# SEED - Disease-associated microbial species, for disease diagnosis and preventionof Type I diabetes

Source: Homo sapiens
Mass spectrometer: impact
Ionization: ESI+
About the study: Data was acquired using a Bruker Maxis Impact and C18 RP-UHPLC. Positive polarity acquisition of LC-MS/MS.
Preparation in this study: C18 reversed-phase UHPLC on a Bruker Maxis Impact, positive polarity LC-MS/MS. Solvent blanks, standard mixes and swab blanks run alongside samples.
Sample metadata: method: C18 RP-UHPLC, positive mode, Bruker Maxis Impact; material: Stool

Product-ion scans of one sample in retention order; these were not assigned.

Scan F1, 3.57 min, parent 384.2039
89.060:15 107.049:16 133.086:15 144.077:4 158.997:6 161.063:4 177.008:4 177.113:7 181.044:4 207.053:5 218.099:3 233.071:5 240.108:3 251.078:10 258.135:26 259.140:4 268.095:3 277.093:8 291.089:4 321.123:3 359.685:6 365.195:10 365.245:4 381.194:12 381.699:20 382.197:14 382.293:3 384.205:100

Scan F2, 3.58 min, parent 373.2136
73.029:13 89.060:100 95.085:12 107.049:35 109.101:38 123.079:17 124.082:13 133.065:17 133.085:77 135.117:51 137.096:27 144.074:24 149.059:38 151.038:17 151.147:13 158.997:14 170.061:12 175.146:21 177.113:34 181.049:16 193.159:42 211.168:37 225.043:15 280.115:13 291.090:18 354.254:27 371.206:13 371.239:12

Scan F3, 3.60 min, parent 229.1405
77.040:4 79.054:8 81.070:4 83.087:6 91.055:10 93.070:13 95.047:4 95.086:13 97.065:5 99.045:4 105.045:5 105.070:9 107.086:6 109.065:5 109.100:12 119.085:4 121.100:7 123.079:13 123.118:4 131.085:7 133.016:4 133.101:8 145.103:7 163.108:4 167.062:5 192.033:4 213.080:8 229.141:100

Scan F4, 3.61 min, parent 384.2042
84.080:19 89.060:22 107.049:77 133.085:21 134.096:15 156.138:25 178.122:20 181.049:29 183.148:35 205.130:99 225.043:16 231.089:17 249.101:26 257.109:19 258.135:100 259.139:22 347.229:19 364.248:31 365.193:42 365.244:40 381.186:17 381.229:29 381.293:17 381.697:17 382.194:32 382.226:54 382.258:35 384.205:74

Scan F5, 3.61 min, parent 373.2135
84.082:9 107.049:13 107.084:8 136.112:8 144.079:12 149.058:23 160.112:16 180.102:20 181.050:13 188.143:9 194.118:26 206.117:68 207.120:9 210.127:29 220.133:55 228.139:8 232.133:99 233.136:13 246.130:8 248.139:8 249.159:100 250.163:14 257.105:12 273.159:30 301.099:10 354.251:15 371.199:12 373.217:8

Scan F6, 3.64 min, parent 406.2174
89.060:12 133.085:12 144.077:4 161.064:3 177.112:8 180.102:7 181.046:3 189.042:2 196.084:2 205.129:3 207.053:4 218.097:3 225.062:2 225.145:37 226.149:5 233.069:5 240.110:3 251.080:8 277.096:5 303.111:2 381.194:4 381.697:5 389.194:5 391.210:4 403.211:17 403.711:28 404.210:10 406.217:100

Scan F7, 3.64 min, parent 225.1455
79.055:13 91.054:13 93.069:19 95.086:14 105.039:19 105.070:19 107.085:18 109.064:17 117.069:13 119.085:12 121.100:11 123.079:15 131.086:8 134.061:11 135.091:9 145.019:8 145.100:13 149.097:13 154.122:19 165.019:8 174.984:14 176.980:11 180.042:10 184.969:14 203.059:9 206.153:11 207.187:15 225.145:100

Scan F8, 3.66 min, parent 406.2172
89.060:21 105.033:62 121.064:12 133.085:12 149.060:56 163.027:17 180.102:28 183.148:16 197.012:23 207.053:12 215.022:37 225.145:83 226.150:13 230.071:17 233.075:34 251.080:18 267.053:21 285.063:41 348.091:14 386.279:13 389.195:24 391.204:15 403.210:16 403.711:28 404.213:18 404.245:15 404.286:16 406.219:100

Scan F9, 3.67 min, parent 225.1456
77.039:5 93.070:2 95.049:6 95.087:2 105.034:100 106.037:5 107.086:3 123.079:2 149.059:76 150.063:3 163.027:2 179.002:3 181.033:2 197.012:5 199.045:3 201.043:4 207.186:4 210.113:3 215.021:4

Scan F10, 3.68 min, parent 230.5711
77.039:10 95.049:12 100.991:4 105.034:100 106.037:11 117.001:5 119.001:4 145.017:5 149.059:43 150.063:7 160.991:24 161.994:3 163.027:8 179.001:49 180.004:5 181.037:4 197.012:80 198.015:7 215.022:96 216.026:10

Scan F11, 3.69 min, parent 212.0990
77.039:7 95.049:9 105.034:100 106.037:11 149.059:53 150.063:7

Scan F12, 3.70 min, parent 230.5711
77.039:9 95.049:10 100.991:3 105.034:100 106.037:8 117.002:4 119.001:4 145.017:4 149.059:43 150.063:6 160.991:23 161.995:3 163.028:7 179.001:47 180.005:4 181.038:5 197.012:71 198.015:7 215.022:94 216.026:9

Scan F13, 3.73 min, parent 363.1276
98.976:31 105.033:100 149.062:22 158.996:30 160.992:25 163.027:25 177.006:29 177.053:21 179.002:35 186.061:83 195.068:92 197.011:48 199.075:37 204.064:50 211.074:26 215.020:83 221.092:27 223.074:33 225.094:21 237.087:28 258.085:23 267.052:52 279.138:29 285.063:67 349.198:33 353.106:67 361.173:65 361.208:29

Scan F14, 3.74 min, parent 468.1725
89.060:11 110.071:13 126.091:10 156.077:12 180.102:22 182.093:14 228.073:9 233.078:37 261.110:17 263.124:10 265.141:15 267.053:10 267.090:26 267.120:51 267.156:44 285.065:10 301.094:19 343.166:10 344.172:19 345.177:14 347.172:100 363.128:18 449.251:17 450.260:10 451.263:14 465.244:45 466.249:34 466.327:53

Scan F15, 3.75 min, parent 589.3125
89.060:4 133.086:6 155.071:1 177.112:2 180.101:2 181.048:2 217.104:2 243.123:1 261.130:3 277.095:2 301.098:2 305.157:4 349.182:4 351.179:1 377.156:2 379.173:1 393.208:4 395.150:2 437.236:4 481.263:4 525.285:1 564.292:3 564.789:2 586.304:51 586.806:30 587.305:14 587.809:4 589.313:100

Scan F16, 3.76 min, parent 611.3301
89.060:4 133.086:4 177.112:2 180.102:2 217.105:2 261.130:2 301.096:2 305.157:2 345.179:7 346.181:1 349.183:2 351.179:1 365.139:1 367.209:3 393.208:3 437.235:3 470.264:9 471.267:3 481.263:2 486.261:8 487.261:3 586.304:2 586.803:1 608.318:49 608.819:30 609.321:17 609.820:4 611.328:100

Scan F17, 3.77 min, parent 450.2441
89.060:21 124.082:7 126.089:7 133.086:18 177.111:10 180.101:36 181.049:8 223.096:8 233.077:16 247.088:10 249.145:9 251.123:8 251.162:16 267.120:10 267.157:16 283.083:8 289.101:14 301.096:27 307.113:7 319.106:7 328.179:9 433.224:13 435.235:13 447.236:45 447.737:16 448.236:29 448.735:9 450.245:100

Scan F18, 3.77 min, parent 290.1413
86.005:8 105.033:10 109.102:11 132.011:40 133.099:9 149.013:10 151.039:9 158.097:8 159.092:14 160.099:67 173.107:13 174.090:8 178.085:11 184.115:52 187.078:13 226.123:8 230.120:29 243.185:9 244.136:22 247.089:12 261.104:9 271.180:100 272.184:15 273.139:8 273.196:10 288.157:15 288.195:29 290.144:18

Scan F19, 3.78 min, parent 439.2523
121.065:4 126.092:6 138.092:4 180.101:20 181.050:5 193.130:4 231.098:15 233.078:36 247.084:4 257.128:4 283.086:6 285.121:4 297.159:4 301.095:27 315.170:11 316.177:4 317.148:12 317.185:14 319.103:7 359.234:5 419.215:5 419.246:8 420.319:4 421.232:4 423.243:4 436.241:10 436.322:4 437.251:100

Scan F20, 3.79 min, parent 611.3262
89.059:4 133.086:5 177.111:2 180.102:2 217.103:2 261.130:2 267.120:2 299.146:2 301.095:3 305.157:3 337.106:2 345.181:3 349.181:4 351.178:3 365.143:2 365.194:2 367.208:4 393.209:4 437.235:5 470.264:2 481.262:3 486.259:4 586.304:2 608.318:45 608.819:28 609.320:17 609.822:4 611.327:100

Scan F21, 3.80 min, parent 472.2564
89.060:6 126.092:4 133.086:6 166.088:5 177.110:4 180.103:5 182.093:5 233.077:6 259.086:4 261.106:4 265.141:6 267.158:4 275.080:3 277.094:6 301.096:6 315.113:4 333.120:4 345.180:31 346.184:7 347.172:10 348.227:4 429.084:5 447.096:18 448.098:4 469.248:26 469.748:14 470.259:17 472.257:100

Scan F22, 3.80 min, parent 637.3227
343.165:39 344.173:100 345.176:22 346.178:3 468.249:3 469.257:24 470.260:7 512.238:16 513.242:5 633.841:38 634.343:24 634.844:8 635.346:3 637.324:54

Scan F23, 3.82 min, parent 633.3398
89.060:2 133.086:3 177.111:1 261.131:1 305.156:1 321.166:2 323.146:4 323.179:1 333.062:1 335.183:1 343.165:12 344.173:30 345.176:2 349.183:1 393.209:2 437.236:2 468.248:1 469.256:6 470.261:1 481.263:2 512.238:5 525.287:1 608.314:1 630.330:30 630.833:17 631.333:8 631.832:3 633.340:100

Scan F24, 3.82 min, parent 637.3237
133.085:2 180.102:2 311.081:4 323.146:7 324.149:3 325.159:2 333.064:3 335.183:3 343.165:39 344.172:100 345.175:22 346.179:3 355.118:2 413.122:3 447.096:3 468.249:3 469.256:20 470.261:7 512.238:15 513.242:5 633.340:5 633.841:80 634.343:52 634.844:14 635.346:6 637.323:43

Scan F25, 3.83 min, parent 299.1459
81.070:11 95.086:12 105.034:11 121.065:12 125.096:10 145.101:17 158.929:22 163.113:18 179.071:17 191.060:18 194.947:17 195.082:20 209.069:33 211.074:26 215.021:10 225.094:11 232.929:11 233.077:16 239.058:15 247.087:12 250.937:19 257.070:14 257.129:12 275.079:14 275.144:14 293.154:100 294.157:17 297.169:10

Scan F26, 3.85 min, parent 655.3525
89.060:2 133.086:2 177.112:1 180.102:1 217.106:1 261.131:1 287.150:1 305.156:1 311.081:1 337.103:1 338.108:1 349.182:1 393.209:1 437.237:2 461.172:1 481.261:2 525.286:1 630.330:1 652.344:24 652.845:16 653.347:8 653.848:3 655.352:100

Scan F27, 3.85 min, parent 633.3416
87.045:2 89.060:11 133.086:15 155.070:3 177.111:6 180.101:4 311.082:7 312.085:2 319.160:2 321.129:2 321.165:7 323.146:11 323.180:4 324.150:2 333.062:8 335.182:8 337.106:2 344.171:3 351.185:2 351.216:3 437.238:2 481.260:2 630.332:24 630.832:10 631.329:8 631.410:2 631.834:3 633.339:100

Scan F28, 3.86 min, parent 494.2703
89.059:5 124.077:3 126.091:4 133.085:8 166.089:4 177.113:6 180.102:21 181.049:2 181.105:3 202.084:2 207.053:2 233.077:5 247.088:2 265.141:6 267.157:12 277.094:3 283.150:3 311.083:3 321.015:3 353.126:3 474.357:12 475.361:3 491.262:16 491.319:4 491.762:7 492.258:13 492.304:6 494.271:100

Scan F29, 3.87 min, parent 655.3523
87.044:1 89.060:4 133.085:6 155.069:1 177.111:2 180.102:2 261.128:1 305.156:2 311.081:4 333.064:1 335.181:2 337.105:1 338.108:1 341.148:1 343.161:1 344.174:1 349.180:2 351.211:1 393.207:2 437.234:3 461.171:1 481.261:2 525.290:2 652.344:24 652.846:14 653.345:7 653.845:2 655.352:100

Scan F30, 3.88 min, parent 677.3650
89.060:2 133.085:3 177.112:1 261.131:1 305.157:1 311.081:1 333.062:1 335.183:2 337.102:1 349.183:1 351.177:1 351.214:2 365.140:2 365.193:1 367.178:1 367.209:2 393.210:1 437.234:2 481.261:2 482.265:1 525.290:1 569.313:1 652.346:1 674.357:24 674.858:18 675.359:8 675.863:3 677.365:100

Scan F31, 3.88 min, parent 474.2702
126.090:4 136.086:15 150.093:3 162.101:6 166.085:3 168.101:8 170.092:5 171.077:3 180.102:15 181.104:4 182.092:100 183.095:11 194.117:4 233.077:6 259.086:3 265.141:6 267.157:4 277.096:3 345.180:12 346.184:24 347.186:7 350.241:3 375.124:3 377.138:8 454.277:2 471.268:16 472.271:9 474.273:15

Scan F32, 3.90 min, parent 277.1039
93.071:7 105.033:10 107.049:24 133.063:10 134.097:8 136.077:8 144.081:11 146.059:15 147.080:8 150.090:18 159.091:21 160.109:8 162.090:13 188.071:19 189.023:12 191.058:8 207.033:26 208.037:8 209.070:16 225.044:51 226.046:8 232.112:8 234.951:18 258.185:8 260.150:11 263.212:8 275.174:13 277.104:100

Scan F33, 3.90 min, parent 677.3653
89.060:5 133.085:7 177.111:3 181.049:4 261.131:1 305.154:1 321.181:2 323.145:2 335.183:4 337.105:2 343.162:1 349.184:3 351.179:1 351.214:4 363.176:1 365.138:2 365.192:2 367.209:2 377.138:5 393.210:3 437.235:3 481.264:4 525.289:2 674.358:29 674.859:19 675.359:9 675.860:3 677.366:100

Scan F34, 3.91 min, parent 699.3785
89.060:3 133.085:4 177.112:2 181.049:1 217.104:1 261.130:1 287.148:1 305.157:2 321.181:1 323.145:1 343.163:1 349.183:2 351.215:1 375.191:1 377.139:2 381.194:1 393.208:2 437.236:2 481.262:3 482.266:1 525.287:2 569.312:1 696.371:28 696.872:21 697.249:1 697.373:10 697.873:3 699.379:100

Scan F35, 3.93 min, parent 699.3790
87.044:1 89.060:3 133.086:6 137.059:1 177.111:2 180.102:1 181.047:2 261.129:1 305.157:2 321.180:1 323.147:1 343.163:1 349.184:2 375.188:2 376.192:1 377.136:2 393.209:3 437.235:3 481.262:4 525.288:3 526.290:1 569.313:2 696.370:26 696.872:19 697.252:2 697.372:11 697.873:3 699.379:100

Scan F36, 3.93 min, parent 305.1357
97.067:4 108.080:4 121.065:5 121.099:4 123.081:5 133.100:4 136.074:12 137.059:5 150.091:9 180.102:12 186.053:5 197.012:6 203.062:6 207.032:4 215.023:7 217.075:6 241.073:8 259.085:11 262.178:4 277.097:9 285.197:5 287.172:4 288.194:6 289.154:4 303.121:5 303.160:7 303.205:15 305.135:100

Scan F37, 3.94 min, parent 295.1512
93.071:3 105.070:3 107.085:4 108.078:4 109.100:3 136.077:3 149.097:6 160.992:3 166.122:3 167.154:3 168.101:3 179.001:3 179.129:4 197.012:6 203.060:3 215.022:8 241.073:4 248.201:7 259.085:6 276.197:29 277.096:5 277.145:3 277.199:7 277.226:7 293.133:4 293.172:8 293.220:6 295.151:100

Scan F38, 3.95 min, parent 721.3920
87.045:1 89.060:3 133.086:5 137.061:1 177.111:2 180.102:1 181.049:4 217.105:1 261.130:1 305.156:2 349.185:3 367.207:1 375.190:1 393.210:3 407.202:1 437.235:3 438.240:1 473.217:1 481.264:4 525.287:3 526.293:1 569.313:2 613.344:1 718.383:25 718.886:18 719.386:10 719.888:3 721.393:100

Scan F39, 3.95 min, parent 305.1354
93.069:4 95.086:3 105.070:3 112.990:3 121.066:3 134.095:3 137.058:4 145.099:3 168.064:3 179.002:3 180.102:8 186.055:5 187.062:3 191.060:3 197.014:5 203.059:5 215.023:8 238.038:3 241.077:5 259.083:14 261.100:3 277.096:8 288.196:4 290.211:8 303.122:5 303.162:4 303.206:9 305.136:100

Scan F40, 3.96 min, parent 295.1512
81.071:3 105.035:3 121.101:3 125.059:5 133.098:4 136.075:3 137.095:3 145.101:4 149.095:7 157.101:3 163.112:4 167.154:4 179.002:6 191.151:3 197.012:6 215.021:8 241.075:6 248.198:6 259.085:7 275.210:4 276.197:28 277.093:5 277.143:6 277.197:9 277.227:10 293.170:8 293.224:8 295.151:100

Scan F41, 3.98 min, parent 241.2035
58.069:10 79.055:25 81.070:100 84.081:29 93.069:20 95.050:9 95.086:31 97.065:9 105.068:13 107.086:14 121.100:15 123.116:99 135.081:13 139.111:12 140.144:26 153.022:9 167.039:10 173.047:17 185.048:33 185.074:13 191.059:19 195.082:9 203.059:53 209.068:16 215.060:16 221.069:14 221.107:15 229.074:11

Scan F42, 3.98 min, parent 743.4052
89.060:4 133.085:6 155.072:1 177.111:3 180.102:1 261.130:2 305.157:2 331.176:1 346.260:1 349.182:2 351.209:1 375.192:1 393.211:2 403.202:1 430.335:1 437.236:3 481.262:4 482.264:1 525.289:4 526.295:1 569.314:2 570.314:1 613.344:1 740.397:23 740.899:17 741.399:11 741.897:3 743.406:100

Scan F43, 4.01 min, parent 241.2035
79.056:19 81.070:92 84.081:22 93.070:21 95.086:41 105.068:11 109.101:13 121.101:27 123.081:12 123.117:100 125.097:11 127.074:12 131.002:12 139.113:14 140.143:25 141.024:12 155.038:14 159.032:11 173.052:14 175.030:11 193.041:12 201.046:16 209.069:19 215.057:13 217.076:15 219.090:12 221.104:14 225.077:12

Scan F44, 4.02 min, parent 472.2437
124.075:5 168.065:7 180.102:100 181.105:13 249.145:5 303.170:19 304.173:5 347.160:22 348.163:5 469.280:3

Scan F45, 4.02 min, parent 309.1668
95.086:4 105.069:3 107.050:4 107.086:4 121.101:3 123.080:3 131.048:5 131.084:3 133.101:3 135.079:4 145.100:4 147.079:3 149.095:4 173.097:3 243.089:4 261.100:7 263.079:4 265.178:11 290.211:5 291.208:5 292.192:5 292.227:6 293.070:4 293.176:3 293.220:5 307.152:9 307.193:8 309.167:100

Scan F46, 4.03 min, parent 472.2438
124.075:5 168.065:8 180.102:100 181.105:13 191.106:9 219.101:4 259.093:2 293.069:2 303.170:16 304.173:4 347.160:21 348.163:5 469.208:3 469.276:3

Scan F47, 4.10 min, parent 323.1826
86.097:2 119.086:2 121.064:2 123.080:2 135.080:2 137.096:2 145.103:2 195.185:4 249.145:2 278.214:2 279.206:2 283.084:2 288.196:2 291.157:2 293.070:5 301.098:3 303.205:8 304.202:3 305.171:6 305.222:3 306.205:2 307.200:4 307.243:2 311.084:2 321.128:2 321.167:13 321.212:4 323.182:100

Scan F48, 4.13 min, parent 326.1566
105.033:16 105.071:19 109.065:26 119.087:15 121.063:19 121.101:20 125.058:15 131.084:14 135.081:17 135.115:14 137.097:17 145.101:15 149.060:14 149.095:21 151.121:15 165.093:17 183.100:21 189.041:15 195.184:27 245.070:14 257.105:22 265.073:19 279.206:18 283.084:29 301.095:43 307.238:28 323.183:18 324.185:100

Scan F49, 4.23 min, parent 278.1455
81.069:18 95.086:18 107.084:21 109.102:24 121.101:24 133.101:17 135.083:25 137.096:19 149.096:20 151.120:24 155.106:22 165.137:25 176.144:31 178.082:25 185.085:19 191.064:19 192.171:18 203.094:46 221.108:57 221.140:25 229.077:37 234.953:67 235.220:33 247.085:79 260.201:24 263.213:100 265.094:29 276.195:19

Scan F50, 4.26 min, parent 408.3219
81.072:1 123.080:3 128.105:2 151.077:1 153.095:1 180.100:2 213.112:2 214.115:2 231.126:2 251.122:2 257.044:2 263.211:4 267.206:2 281.222:7 388.244:2 389.191:4 390.312:6 391.209:1 391.259:4 391.311:2 392.260:1 393.272:2 405.184:2 405.222:2 406.197:4 406.225:4 406.261:4 408.322:100

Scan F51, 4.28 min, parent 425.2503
105.033:7 111.081:7 123.043:6 123.081:6 125.060:6 125.097:8 180.102:13 183.064:6 197.079:8 227.128:6 231.124:12 245.137:8 253.104:10 267.121:16 290.175:9 299.176:13 300.181:11 370.236:7 388.248:27 389.251:9 405.224:8 406.257:13 407.253:9 422.228:14 422.264:12 422.337:10 423.235:100 425.252:87
